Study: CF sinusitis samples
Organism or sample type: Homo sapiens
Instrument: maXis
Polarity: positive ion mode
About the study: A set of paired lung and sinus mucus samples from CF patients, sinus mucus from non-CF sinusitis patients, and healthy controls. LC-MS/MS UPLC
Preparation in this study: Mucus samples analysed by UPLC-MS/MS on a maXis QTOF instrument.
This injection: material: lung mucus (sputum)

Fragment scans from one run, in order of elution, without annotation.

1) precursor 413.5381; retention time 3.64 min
129.1063   34.3
199.1790   32.1
277.1854   29.6
333.8647   27.7
338.8732   27.7
351.8816   29.2
352.8748   48.5
367.8831   30.7
370.8874   100.0
388.8921   32.1

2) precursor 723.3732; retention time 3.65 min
185.1665   100.0
213.1614   34.9
229.1547   56.6
551.0920   28.8
567.7764   28.1
639.7592   22.8
657.3253   24.9
664.7241   24.2
685.7195   24.2
710.7134   24.9

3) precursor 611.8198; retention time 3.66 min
116.0710   46.1
297.2007   100.0
442.2164   48.4
444.2621   45.7
462.7171   35.6
479.2586   32.9
490.2567   41.1
554.2910   100.0
554.7701   44.8
611.8240   70.8

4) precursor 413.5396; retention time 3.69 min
129.0995   45.0
132.1017   57.7
141.9807   40.7
232.1195   40.7
302.1258   41.3
304.8231   45.0
332.8699   40.7
352.8748   78.3
370.8837   100.0
394.3018   39.7

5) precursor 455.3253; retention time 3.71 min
116.0726   50.8
132.0833   53.0
199.1820   100.0
227.1758   51.4
229.1559   57.5
320.8948   41.4
352.8774   45.8
386.1776   54.7
396.8469   41.4
416.8577   42.5

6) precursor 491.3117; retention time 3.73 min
166.0827   100.0
231.1109   88.9
317.9568   81.5
334.1012   82.7
340.4020   82.7
428.7688   97.5
434.8315   93.8
470.0881   97.5
471.2150   100.0
483.2359   87.6

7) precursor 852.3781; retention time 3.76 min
325.1190   73.5
422.2578   59.8
655.8057   85.0
673.9870   69.0
685.6518   60.9
735.1884   100.0
739.2032   65.5
770.2677   67.8
839.7155   62.0
852.3662   75.9

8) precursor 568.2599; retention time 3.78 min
136.0771   45.8
193.1003   100.0
374.8785   46.5
434.2755   44.4
444.9241   47.2
456.3093   59.0
458.8253   47.9
463.1238   54.9
464.3496   51.4
498.4827   49.3

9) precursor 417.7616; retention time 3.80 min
120.0798   26.6
173.1311   100.0
201.1227   19.9
261.9277   18.3
271.8601   21.8
300.9093   18.9
307.1765   18.9
320.9073   23.7
370.2420   21.3
380.8439   21.0

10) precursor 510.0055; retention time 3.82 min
101.0760   77.8
136.0769   77.8
166.0919   74.1
243.1697   66.7
270.1568   73.1
368.2168   67.6
370.8839   100.0
384.9016   76.9
399.1935   72.2
502.6772   68.5

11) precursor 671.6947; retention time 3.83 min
157.0939   15.2
213.1573   16.5
263.1401   100.0
423.7396   18.2
443.2675   15.5
448.2297   16.2
471.2343   15.5
543.2803   16.7
597.7053   16.7
662.3250   15.5

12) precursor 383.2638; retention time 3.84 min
115.0744   42.5
302.8318   27.6
303.1471   26.9
304.2155   100.0
304.7151   41.8
312.9094   32.8
319.8689   27.2
340.2564   29.9
347.8818   35.8
355.8971   28.0

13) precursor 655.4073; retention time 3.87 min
183.1497   46.9
211.1445   73.2
235.1066   35.2
310.2155   100.0
312.1681   56.3
425.2502   41.3
441.3120   73.7
442.3266   44.1
470.7874   41.3
565.2444   33.8

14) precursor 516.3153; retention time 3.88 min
120.0841   43.8
124.0817   43.1
130.0578   47.5
133.0871   100.0
155.1007   50.6
240.1470   46.2
356.8626   45.6
360.9194   54.4
461.3268   45.0
513.2492   46.2

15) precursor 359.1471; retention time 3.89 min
150.0374   32.6
151.0396   11.1
178.0328   100.0
179.0013   11.3
179.0335   11.1
180.0307   16.2
234.1140   19.2
269.9221   11.1
302.8933   21.4
338.9066   16.4

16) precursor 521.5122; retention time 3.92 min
215.1407   78.9
343.6837   56.1
362.1720   59.3
404.8197   56.1
406.8043   55.3
424.4978   55.3
451.4882   100.0
465.2034   53.7
477.2087   53.7
507.4990   59.3

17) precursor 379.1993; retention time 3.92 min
120.0819   72.5
196.0967   57.5
265.8720   59.2
294.9060   100.0
306.9463   64.2
312.9150   86.7
320.9056   55.8
322.8872   55.8
330.9323   65.8
379.1996   65.8

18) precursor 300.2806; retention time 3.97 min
140.1425   88.3
158.9327   55.5
207.9248   60.9
212.9197   84.4
234.9235   57.8
242.9201   100.0
251.9133   57.0
260.9225   57.8
262.2661   60.2
269.9138   57.8

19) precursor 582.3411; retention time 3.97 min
102.0668   20.7
133.0869   96.3
155.1013   40.2
177.1136   66.2
199.1291   100.0
364.8166   21.9
459.4607   24.7
483.9511   21.6
491.8796   22.9
530.7545   21.0

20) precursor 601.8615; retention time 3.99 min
111.0728   18.9
133.0858   100.0
146.0972   32.8
151.0567   19.9
155.0990   65.2
168.1053   19.4
177.1148   43.5
199.1246   30.3
221.1415   19.2
235.1188   18.2

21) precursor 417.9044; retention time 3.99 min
124.0817   71.1
133.0868   100.0
137.0624   38.1
144.0781   70.7
177.1143   47.4
221.1387   50.7
333.7266   40.0
340.8979   42.3
342.1815   37.2
416.3128   42.3

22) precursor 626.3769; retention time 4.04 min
133.0864   100.0
155.1051   75.6
172.1114   74.4
199.1238   76.8
215.1436   82.6
218.1079   94.2
413.1267   79.1
427.4511   81.4
485.8074   82.6
605.3210   79.1

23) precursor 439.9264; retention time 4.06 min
102.0688   49.2
124.0811   33.2
133.0859   100.0
144.0764   60.0
168.1140   22.1
177.1141   30.4
221.1398   24.9
362.8692   27.3
382.6832   23.5
408.7534   24.6

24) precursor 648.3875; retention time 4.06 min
133.0893   100.0
155.1014   58.2
177.1138   55.4
210.1144   32.1
254.1435   37.7
265.1683   32.1
458.0157   31.6
458.3424   35.8
575.4153   37.7
645.0202   30.7

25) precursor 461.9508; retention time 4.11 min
102.0691   62.4
124.0795   28.0
133.0877   100.0
135.0966   19.3
155.1023   37.8
164.1126   19.0
177.1152   77.1
227.1105   17.3
320.8699   18.1
367.9556   23.9

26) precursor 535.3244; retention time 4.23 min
102.0678   35.5
124.0814   67.5
133.0883   85.7
142.0969   37.4
155.1027   100.0
177.1127   55.2
188.1024   62.1
353.8538   39.4
466.5221   37.9
466.8317   41.4

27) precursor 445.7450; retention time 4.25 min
102.0686   90.3
133.0883   50.1
137.0640   35.0
144.0761   60.7
188.1064   51.3
196.0856   34.5
232.1286   35.9
425.2362   40.2
444.2401   83.5
445.7453   100.0

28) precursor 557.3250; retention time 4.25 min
102.0715   42.0
113.0669   42.5
124.0794   42.0
133.0877   66.3
144.0766   100.0
146.0951   48.6
164.0922   42.5
166.0921   70.7
439.2791   42.5
557.3207   65.2

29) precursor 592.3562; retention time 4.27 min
133.0862   100.0
144.0785   27.1
146.0943   33.9
155.0993   53.6
166.0912   30.7
177.1149   46.9
188.1055   25.1
199.1254   27.8
221.1153   26.7
221.1397   25.0

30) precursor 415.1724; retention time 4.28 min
109.0112   7.1
137.0614   5.4
150.0385   14.9
178.0344   100.0
179.0370   15.7
180.0304   9.4
191.0423   4.5
223.0945   3.8
310.0906   6.7
318.8558   3.5

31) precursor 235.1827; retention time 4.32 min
104.9623   69.8
186.9397   63.2
192.9436   66.0
194.9085   63.2
194.9419   71.7
200.9229   88.7
200.9449   67.9
211.0270   64.2
216.9418   100.0
224.9144   63.2

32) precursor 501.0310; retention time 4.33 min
124.0814   62.9
133.0881   79.9
144.0779   100.0
166.0898   72.1
177.1152   29.6
210.1156   48.3
221.1395   38.3
232.1330   39.4
254.1431   35.8
501.0300   33.0

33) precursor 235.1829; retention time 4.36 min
134.9406   74.7
158.9277   77.2
182.9383   100.0
191.9386   86.1
191.9745   87.4
194.9419   77.2
200.9572   79.7
201.9449   79.7
210.9259   81.0
218.9429   78.5

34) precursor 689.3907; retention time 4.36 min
158.9628   25.8
166.0936   49.6
188.1048   100.0
193.1039   26.6
210.1189   26.6
221.1366   63.5
232.1314   56.5
487.8141   28.7
570.1284   27.9
595.4366   26.2

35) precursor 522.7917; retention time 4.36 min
124.0824   59.3
133.0869   80.6
168.1063   39.4
177.1159   100.0
188.1017   87.1
210.1165   62.5
254.1438   56.5
414.3614   54.6
442.5001   50.9
498.4979   49.5

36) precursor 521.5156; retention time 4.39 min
102.0679   72.6
177.1148   46.9
190.1287   36.3
254.1626   48.4
421.8634   36.3
442.4939   100.0
451.4927   50.5
480.5055   40.5
498.9761   44.2
507.4976   55.3

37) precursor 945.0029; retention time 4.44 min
185.1291   67.0
565.4478   56.0
684.2142   62.0
733.6891   45.0
744.1843   57.0
750.3154   58.0
778.6085   42.0
800.4449   60.0
825.6285   41.0
945.0032   100.0

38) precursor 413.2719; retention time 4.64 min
164.9218   44.0
274.8676   50.0
274.9000   51.2
276.8923   72.3
316.8495   100.0
334.8621   53.6
351.8762   58.4
352.8705   71.7
354.8803   56.0
370.8806   50.0

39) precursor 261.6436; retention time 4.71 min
115.9676   39.6
183.0903   21.1
195.9128   25.0
200.9300   53.2
218.9409   64.3
225.9333   20.5
230.9385   24.7
234.9490   25.3
236.9504   100.0
252.9487   22.1

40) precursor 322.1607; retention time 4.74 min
161.0447   57.7
223.0915   59.2
224.9054   61.5
263.1370   93.1
276.9105   66.9
284.8821   66.9
284.9292   56.9
296.9228   63.1
297.9133   72.3
306.9079   100.0

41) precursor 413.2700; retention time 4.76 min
276.8907   51.2
290.8927   41.3
308.9195   43.0
310.9136   72.7
333.8720   68.0
334.8633   56.4
352.8783   100.0
354.8654   51.8
356.8927   45.3
370.8873   61.6

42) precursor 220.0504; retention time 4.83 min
116.9327   89.2
118.9506   58.5
134.9448   100.0
149.0698   54.9
158.9723   69.4
161.9603   62.2
172.9557   54.9
194.9196   64.0
212.9177   54.1
218.1520   66.7

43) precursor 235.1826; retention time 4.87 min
126.9714   56.9
130.0896   50.9
182.9396   100.0
183.9639   65.5
191.9552   56.1
198.9271   85.4
198.9469   56.9
204.9396   56.1
216.9418   57.8
222.9458   75.0

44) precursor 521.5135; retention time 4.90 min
120.0863   43.8
358.8806   39.9
395.4763   39.9
439.9008   47.1
442.4942   53.6
456.9983   47.1
480.4804   42.5
498.4853   73.9
503.0922   39.9
507.5092   100.0

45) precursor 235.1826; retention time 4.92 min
119.0027   44.9
132.9677   56.6
140.9156   48.1
152.9731   47.3
168.9278   52.7
180.9424   48.1
193.9096   52.7
198.9208   100.0
200.9506   48.8
216.9350   52.7

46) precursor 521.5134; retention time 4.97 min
183.1523   31.2
358.3794   39.9
370.0621   36.6
382.1694   43.2
407.8446   36.1
413.8956   31.7
419.3511   36.1
498.4967   100.0
502.8200   32.8
509.5048   33.3

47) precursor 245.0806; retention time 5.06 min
100.9920   54.8
130.9673   50.8
143.9940   42.8
178.8973   46.0
178.9534   46.0
191.9414   44.4
192.9214   46.0
200.9506   42.1
230.9356   55.6
239.9384   100.0

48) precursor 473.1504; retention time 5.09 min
107.9665   67.0
269.1335   72.2
301.8318   74.3
323.8965   67.0
344.8557   69.1
348.8662   84.5
366.8607   74.3
409.1804   100.0
410.1805   82.5
473.1485   86.6

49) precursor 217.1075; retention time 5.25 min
140.9581   50.7
144.9724   52.9
145.9637   55.1
151.9386   55.1
155.9610   48.5
156.9244   50.0
174.9901   52.9
191.9434   100.0
194.9100   76.5
212.9249   55.1

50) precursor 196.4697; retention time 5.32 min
101.9482   20.9
106.9947   20.9
116.9319   21.6
126.9602   24.4
134.9416   56.8
138.9522   55.4
156.9644   100.0
157.9588   34.5
161.9590   21.3
174.9753   72.1

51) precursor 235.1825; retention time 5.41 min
120.9515   63.3
123.0839   70.7
146.8620   56.9
164.9321   62.4
170.9254   57.8
173.9358   64.2
177.9086   58.7
178.9028   70.7
216.9269   100.0
229.9626   67.0

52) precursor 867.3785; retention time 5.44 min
159.0858   4.1
283.1347   4.1
343.2020   3.8
437.1956   8.0
453.1712   100.0
454.1734   32.1
455.1692   17.9
456.1729   8.4
456.2498   4.1
664.2316   3.9

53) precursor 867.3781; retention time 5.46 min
150.9785   12.7
231.1805   12.9
251.1037   13.1
387.2361   12.1
453.1699   100.0
454.1744   27.5
455.1811   12.9
636.8529   13.3
685.7039   13.3
727.7551   12.7

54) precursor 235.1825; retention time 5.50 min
95.0519   51.5
147.9299   59.6
168.9213   50.0
170.9619   47.1
176.9728   46.3
198.9160   48.5
199.9211   47.1
200.9513   100.0
201.9420   46.3
216.9313   47.1

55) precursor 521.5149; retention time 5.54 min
371.4262   56.2
394.1476   54.0
409.1808   100.0
416.8335   69.3
423.1294   46.7
424.4650   55.5
442.4953   48.9
451.5017   76.7
480.4662   45.3
483.8048   49.6

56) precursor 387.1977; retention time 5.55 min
175.0162   100.0
200.9534   18.0
217.1068   18.5
224.9046   20.1
227.0515   27.3
234.9083   19.0
281.9271   20.9
331.1302   49.1
365.8513   18.2
385.3000   26.8

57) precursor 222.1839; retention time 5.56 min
97.9925   37.6
116.9313   58.6
122.9505   42.0
123.9510   43.3
137.0071   38.8
140.9571   100.0
168.9718   43.3
176.9819   93.7
191.9469   41.4
196.9086   39.5

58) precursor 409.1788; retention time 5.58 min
194.9335   56.7
204.9482   57.7
231.0746   71.2
253.9278   59.5
312.9009   70.3
319.8974   57.7
322.8407   63.1
334.8627   89.2
352.8712   100.0
367.8754   58.5

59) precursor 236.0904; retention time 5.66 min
107.0854   34.7
109.0008   45.3
110.9739   45.8
119.0852   42.4
123.0389   34.3
133.0626   42.8
134.9469   32.2
135.0808   100.0
161.0144   41.9
233.0473   51.3

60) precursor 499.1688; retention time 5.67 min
124.9917   73.2
152.9897   42.8
185.0137   93.7
251.0626   66.2
277.0740   52.8
365.0908   57.2
437.2007   100.0
453.1564   61.5
471.1743   47.8
499.1733   45.8

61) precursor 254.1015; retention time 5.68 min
110.9732   72.2
135.0823   100.0
140.9203   71.3
147.0435   74.1
200.9217   76.9
216.9359   81.5
218.9358   79.6
234.9406   81.5
236.9440   68.5
240.9310   66.7

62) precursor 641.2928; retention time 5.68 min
177.1105   50.7
226.9545   48.6
233.0756   50.0
300.1123   95.7
367.1429   91.3
367.6544   85.5
434.1952   71.7
435.1967   68.1
437.1878   87.0
438.2016   100.0

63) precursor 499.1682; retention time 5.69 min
124.9906   35.3
143.0046   56.4
185.0146   43.8
203.0259   28.3
259.0660   27.2
277.0789   65.8
437.2019   100.0
438.1978   29.4
471.1752   30.3
499.1730   30.3

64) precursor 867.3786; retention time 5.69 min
119.0895   5.5
123.0530   6.2
306.1657   5.2
437.1953   6.6
438.1995   5.4
453.1702   100.0
454.1738   26.0
455.1785   14.2
553.6412   7.2
647.3929   5.4

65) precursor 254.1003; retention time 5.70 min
119.0830   58.3
123.0375   44.8
144.9572   42.9
186.9233   57.0
191.9441   44.8
200.9534   47.2
208.9333   44.2
210.8970   42.3
214.9655   55.8
234.9458   100.0

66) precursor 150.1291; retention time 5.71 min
91.0592   3.9
108.0844   9.5
116.9303   5.7
119.0743   5.3
120.0811   19.7
122.0995   3.5
134.0984   41.7
135.1057   100.0
136.1082   15.9
150.1290   16.0

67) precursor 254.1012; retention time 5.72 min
101.9542   51.0
119.0852   47.6
133.9679   49.0
135.0812   100.0
176.9172   50.3
194.9363   49.0
198.9216   82.1
210.9605   54.5
230.9290   49.0
232.9298   55.9

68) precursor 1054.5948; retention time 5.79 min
132.9080   30.5
135.0527   23.8
358.1776   100.0
359.1763   44.4
641.2450   29.2
904.1716   43.0
920.1237   29.2
942.3634   39.7
945.0062   35.1
945.6164   27.8

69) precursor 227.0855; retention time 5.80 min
92.0586   61.5
98.9741   55.8
107.0832   87.7
119.0070   57.4
132.9562   66.4
135.0803   54.1
136.9931   75.4
184.9721   61.5
198.9272   57.4
200.9562   100.0

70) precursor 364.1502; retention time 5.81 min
136.9227   94.8
154.9342   98.0
172.9467   100.0
190.9583   24.4
204.9140   28.8
209.1722   25.6
281.2292   26.0
308.8600   24.8
312.9200   24.4
359.1559   28.0

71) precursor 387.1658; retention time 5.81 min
136.9225   100.0
138.9207   8.4
154.9341   81.1
172.9447   30.8
190.9585   12.1
192.8817   8.4
210.8891   8.6
290.8537   7.9
323.1196   13.3
359.1596   13.1

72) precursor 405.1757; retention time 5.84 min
136.9238   100.0
154.9326   48.0
172.9443   97.6
198.8964   31.4
213.9689   69.6
229.9204   34.8
243.1635   32.8
305.1115   38.2
323.1138   47.6
324.8714   39.7

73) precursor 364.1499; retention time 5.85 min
116.0083   29.6
136.9221   100.0
154.9318   51.2
172.9465   43.9
204.9795   22.9
213.9717   25.3
214.9072   24.1
302.8931   25.3
319.8653   19.8
338.9055   19.5

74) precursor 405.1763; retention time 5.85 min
97.9918   23.8
101.0560   15.8
136.9217   100.0
154.9326   26.3
190.9572   24.7
200.9506   17.5
231.9792   26.6
329.8839   16.3
330.3829   18.9
341.1286   19.1

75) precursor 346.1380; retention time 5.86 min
109.1006   32.9
121.9406   29.1
136.9217   100.0
154.9361   54.4
161.9603   37.1
260.9045   38.5
261.1746   30.5
263.9706   31.0
267.9171   34.7
290.9062   30.1

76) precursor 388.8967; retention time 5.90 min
136.9240   70.0
149.0230   61.2
154.9338   100.0
172.9472   49.4
247.9489   43.8
276.8922   40.0
291.0047   46.2
294.8981   40.6
324.1293   40.0
332.8510   52.5

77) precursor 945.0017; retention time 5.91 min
186.0754   57.7
216.0875   47.1
276.1427   45.2
704.9050   62.5
742.3286   43.3
823.6168   44.2
836.6444   47.1
874.4035   75.0
943.3718   43.3
944.9981   100.0

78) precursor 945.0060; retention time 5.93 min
113.0585   43.3
199.1799   51.7
286.1701   39.2
337.0907   35.8
375.1483   42.5
678.1940   44.2
776.1337   35.0
859.9980   42.5
944.9982   95.0
945.0170   100.0

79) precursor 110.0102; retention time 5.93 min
51.8289   40.6
98.9602   100.0

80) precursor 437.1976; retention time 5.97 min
303.1221   38.5
304.1241   21.1
304.3229   13.3
323.3380   11.9
326.8761   11.5
329.8839   12.6
332.1070   11.1
350.2243   13.5
400.8453   12.0
437.1968   100.0

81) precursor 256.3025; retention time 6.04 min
136.9308   100.0
140.9177   44.4
154.9432   41.8
158.9332   41.8
198.9255   62.7
209.9183   42.5
216.9230   57.5
234.9379   65.4
234.9693   45.1
256.3022   96.1

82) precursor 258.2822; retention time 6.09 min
101.9522   28.9
106.9638   33.0
176.9331   29.3
194.9169   31.2
200.9279   65.6
216.9347   36.2
234.9411   54.6
236.9482   100.0
239.9435   30.7
254.9607   53.7

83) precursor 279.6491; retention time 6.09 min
104.1061   83.2
112.9908   98.2
152.0392   39.2
180.9629   39.8
184.0758   100.0
193.9444   41.6
194.9919   54.8
198.9665   41.0
222.9993   39.8
240.0961   41.0

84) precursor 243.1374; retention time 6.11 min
97.9925   49.6
118.9223   59.1
136.9302   49.6
146.9126   50.4
176.9017   65.2
181.9127   64.4
182.9422   46.9
191.9496   100.0
202.9558   63.5
213.9309   54.8

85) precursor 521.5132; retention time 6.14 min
223.1152   68.2
238.1250   84.5
263.1477   88.4
277.1631   92.2
289.1574   71.3
337.1405   80.6
355.1484   93.8
480.4807   93.8
505.1490   100.0
505.4653   64.4

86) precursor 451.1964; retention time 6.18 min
313.2777   100.0
351.1336   30.5
352.1400   23.3
352.8603   22.2
359.2426   22.9
370.8820   26.2
389.1693   22.5
396.8390   22.2
405.1639   63.6
406.1579   24.0

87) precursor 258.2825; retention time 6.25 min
118.9227   100.0
136.9319   87.6
154.9420   66.1
192.9629   44.5
200.9250   52.4
216.9351   45.4
218.9339   49.3
234.9389   40.5
236.9472   77.1
254.9610   69.1

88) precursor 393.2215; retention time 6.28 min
104.1117   19.2
172.0420   100.0
190.0480   41.1
246.0519   19.2
259.9217   18.7
260.8659   19.2
276.9899   19.2
303.0154   20.8
319.1429   22.7
338.0597   19.7

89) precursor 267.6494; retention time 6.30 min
131.0011   39.5
158.0438   48.8
160.0486   39.5
180.9503   77.1
184.0750   100.0
198.9653   44.4
202.9303   47.5
204.9140   45.1
207.9449   46.3
245.0477   41.4

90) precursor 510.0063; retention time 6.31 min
229.1244   54.0
242.2922   46.9
327.3044   47.8
353.6666   46.0
376.8811   49.6
388.8914   100.0
414.8598   50.4
417.2426   56.6
421.1503   49.6
460.5021   75.2

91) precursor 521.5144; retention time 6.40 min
104.1076   13.8
121.1004   13.8
155.0081   15.7
184.0741   100.0
290.9131   14.8
412.2210   14.1
442.4800   14.8
451.4995   14.1
459.2559   16.2
477.2836   15.0

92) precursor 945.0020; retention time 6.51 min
171.1545   29.2
315.1595   31.0
473.2477   37.2
480.3702   46.0
609.7457   44.2
784.1771   46.0
859.8055   52.2
874.5918   30.1
898.9608   38.1
944.9916   100.0

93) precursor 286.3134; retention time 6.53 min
174.8953   55.5
198.9223   63.6
216.9309   57.3
222.9082   60.9
231.0595   56.3
244.9180   100.0
245.9146   58.2
253.0659   58.2
260.9366   76.4
262.9336   81.8

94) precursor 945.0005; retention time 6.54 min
228.1795   40.4
502.8289   21.8
726.8427   21.8
736.6515   43.7
760.7857   35.7
766.6596   37.1
785.6491   33.1
818.6894   45.7
823.7367   37.1
945.0042   100.0

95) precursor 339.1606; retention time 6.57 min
133.1054   37.5
142.9398   100.0
158.0433   39.9
244.9231   38.1
258.8797   34.5
259.8768   32.7
285.9210   36.3
287.2080   35.1
290.9144   38.7
323.1769   36.9

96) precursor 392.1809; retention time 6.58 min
136.9228   100.0
154.9344   99.1
160.9513   31.4
190.9536   51.2
242.9214   34.7
253.1862   33.8
295.0349   32.4
318.8872   31.4
327.8808   31.9
331.9003   35.7

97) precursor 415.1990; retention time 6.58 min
136.9226   99.7
138.9193   26.8
154.9330   100.0
157.0241   25.0
172.9421   64.3
210.9374   22.3
221.9277   20.7
308.8607   31.1
351.1571   44.5
369.1662   60.7

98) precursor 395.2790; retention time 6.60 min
119.0852   38.4
144.0609   45.7
213.9047   39.0
221.9426   48.8
271.1517   38.4
282.8602   40.8
301.9044   36.6
303.0154   37.2
311.8717   39.6
395.2755   100.0

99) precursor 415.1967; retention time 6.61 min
136.9220   100.0
154.9331   54.8
156.9342   18.0
163.1478   18.5
172.9430   38.4
229.2027   18.0
258.8896   17.4
274.8929   17.7
290.8553   19.9
351.1591   43.9

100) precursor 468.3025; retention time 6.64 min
354.8773   33.9
370.3761   39.6
370.8820   35.6
378.8773   36.2
386.8603   33.9
388.8966   36.8
400.8573   34.5
426.0040   36.8
465.7939   70.1
468.3011   100.0
